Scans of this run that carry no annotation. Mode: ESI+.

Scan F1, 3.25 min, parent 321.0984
84.0457 71
104.0683 50
130.0491 100
158.0827 20
159.0766 26
185.0426 33
205.0662 27
231.0374 40
243.0413 24
321.1014 53

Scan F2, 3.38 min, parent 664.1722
177.0316 6
184.0984 6
254.0667 5
259.1086 6
293.0986 23
437.1523 35
438.1369 6
566.1931 38
567.2034 11
664.1727 100

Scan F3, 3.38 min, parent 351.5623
135.0004 95
136.0578 70
146.1926 66
181.0512 88
204.0182 64
210.0422 89
233.0219 66
280.0655 100
281.0713 77
303.0746 66

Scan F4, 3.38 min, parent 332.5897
84.0469 26
130.0478 100
151.0983 48
191.0268 29
228.9968 28
261.1310 28
275.9978 29
284.1029 86
285.0952 25
330.8420 26

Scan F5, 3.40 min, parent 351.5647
136.0615 49
136.9314 42
266.1320 59
271.0621 58
274.9160 54
287.9847 46
296.9598 51
297.0367 53
343.0505 100
348.0545 46

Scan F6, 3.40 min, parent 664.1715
157.1056 10
177.0354 16
198.9640 7
259.1102 7
293.0985 12
437.1495 33
566.1942 34
567.2148 8
577.9949 7
664.1728 100

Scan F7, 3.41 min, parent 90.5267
77.9925 6
82.9990 7
87.0032 100
88.0222 11

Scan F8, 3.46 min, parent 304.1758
153.0970 9
197.1268 9
227.0901 12
228.0250 10
240.0751 9
245.0821 9
245.9805 9
280.1950 9
286.0974 11
304.1718 100

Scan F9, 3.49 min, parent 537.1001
131.0448 12
136.0612 91
177.0341 13
231.0449 12
428.0399 23
437.1488 13
464.1220 12
507.9998 50
509.0103 13
537.1036 100

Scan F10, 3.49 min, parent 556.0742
119.0318 11
136.0621 65
234.9195 9
330.0652 11
417.7451 8
419.0980 7
428.0359 9
512.9510 7
518.7183 12
556.0733 100

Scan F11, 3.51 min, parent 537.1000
136.0615 100
137.0646 11
159.0567 8
184.0978 9
293.0982 12
428.0391 19
437.1528 15
508.0013 28
511.0246 10
537.0997 64

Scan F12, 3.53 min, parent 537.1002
110.0092 18
136.0607 100
177.0334 36
231.0421 20
371.1069 24
428.0476 44
437.1541 19
447.0099 17
508.0074 97
529.9347 19

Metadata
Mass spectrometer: maXis
Run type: pooled QC
Study: CalTech murine model autism study
